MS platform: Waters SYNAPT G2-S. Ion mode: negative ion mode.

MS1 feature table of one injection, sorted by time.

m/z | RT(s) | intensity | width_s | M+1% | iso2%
343.914 | 859 | 3.3e2 | 9 | - | -
271.837 | 859 | 2.8e2 | 10 | - | -
472.783 | 861 | 2.6e2 | 10 | - | -
218.905 | 862 | 4.6e2 | 20 | - | -
167.882 | 862 | 2.8e2 | 13 | - | -
352.824 | 863 | 7.1e2 | 51 | - | -
354.819 | 864 | 2.8e2 | 5 | - | -
179.882 | 864 | 2.8e2 | 23 | - | -
450.793 | 866 | 2.8e2 | 25 | - | -
332.801 | 869 | 2.6e2 | 30 | - | -
365.809 | 870 | 5.5e2 | 29 | - | -
264.873 | 871 | 4.0e2 | 4 | - | -
358.841 | 873 | 4.5e2 | 18 | - | -
472.774 | 875 | 2.9e2 | 11 | - | -
133.930 | 876 | 2.9e2 | 8 | - | -
287.830 | 882 | 2.8e2 | 21 | - | -
396.791 | 882 | 2.7e2 | 19 | - | -
472.778 | 882 | 2.5e2 | 15 | - | -
352.821 | 888 | 5.5e2 | 14 | - | -
283.265 | 895 | 3.0e2 | 9 | - | -
